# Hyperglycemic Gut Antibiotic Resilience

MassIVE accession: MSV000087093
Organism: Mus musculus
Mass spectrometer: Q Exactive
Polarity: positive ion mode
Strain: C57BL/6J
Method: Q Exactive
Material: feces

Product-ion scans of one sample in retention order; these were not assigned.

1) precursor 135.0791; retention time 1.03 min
strong (>30%): 93.0447 94.0525 135.0791
medium (5-30%): 68.0369 84.0318
weak (<5%): 79.0542 83.0238 107.0490 107.0853

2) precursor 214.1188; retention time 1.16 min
strong (>30%): 168.1131 214.1201
medium (5-30%): 58.0654 70.0651 72.0807 82.0651 84.0807 98.0711 112.0757 114.0662 122.0600 125.0711 126.0743 126.0912 128.9505 140.0704 150.1024 154.0862 168.0653 182.0919 196.0795 196.1109

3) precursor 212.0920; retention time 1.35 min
strong (>30%): 87.0440 126.0549 212.0900
medium (5-30%): 70.0652 81.0333 98.0600 110.0598 115.0504 124.0757 152.0704 166.0858 166.0978 194.0808
weak (<5%): 81.0698 84.0440 86.0597 136.1131 138.0920 140.0341 148.0761 166.0496 198.0381

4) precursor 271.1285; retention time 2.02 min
strong (>30%): 82.0650 84.0806 165.1022 183.1127 225.1228 271.1309
medium (5-30%): 55.0544 57.0700 67.0542 69.0699 70.0650 81.0697 85.0644 95.0853 112.0750 127.0389 128.1068 138.0912 148.0749 207.1134 229.1179 253.1185

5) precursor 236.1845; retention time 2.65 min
strong (>30%): 86.0963 87.0997 236.1839
weak (<5%): 58.0653 157.0694 191.0933

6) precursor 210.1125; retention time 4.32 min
strong (>30%): 124.0757 210.1107
medium (5-30%): 67.0544 95.0856 96.0804 110.0601 122.0966 123.0801 136.1120 138.0911 164.1068 165.0905 192.1018
weak (<5%): 55.0400 111.0237 140.1078 150.0900

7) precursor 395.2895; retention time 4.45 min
strong (>30%): 72.0808 81.0698 93.0698 377.2787 395.2930
medium (5-30%): 55.0545 67.0542 69.0701 70.0651 79.0541 84.0807 85.0649 91.0542 95.0490 95.0854 105.0696 107.0858 119.0855 121.1010 133.1012 149.1324 253.1573

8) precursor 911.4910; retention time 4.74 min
strong (>30%): 285.1589 343.1652 344.1721 593.3326
medium (5-30%): 65.9258 136.0761 164.0706 180.1024 211.1239 212.1326 225.1386 271.1445 283.1442 468.2492 593.2379
weak (<5%): 55.0545 70.0652 84.0807 120.0809 270.1373 591.3142 592.3183

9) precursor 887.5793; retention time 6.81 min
strong (>30%): 495.2867
medium (5-30%): 98.9842 155.0106 431.2536
weak (<5%): 55.0316 69.0698 70.0650 84.9654 244.8469

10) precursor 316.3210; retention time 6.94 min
strong (>30%): 316.3240
medium (5-30%): 57.0701 70.0651 71.0855 88.0756 102.0915 106.0862 298.3101
weak (<5%): 55.0546 60.0445 62.0602 81.0698 85.1013 95.0856 97.1009 98.9842 107.0728 120.0809 133.0889 134.0963 146.0963 280.7207

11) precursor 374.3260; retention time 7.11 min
strong (>30%): 67.0541 81.0697 95.0854 107.0855 120.0802 182.1610 330.3137 342.4051 356.2655
medium (5-30%): 105.0697 246.1566

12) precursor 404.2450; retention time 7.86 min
strong (>30%): 389.2213
medium (5-30%): 173.0834 174.0912 202.1224 359.1744 404.2403
weak (<5%): 134.0269 159.0913 187.0855 188.0703 188.1075 228.1380 229.1419 305.1287 333.1578 345.1593 373.1900 374.1950
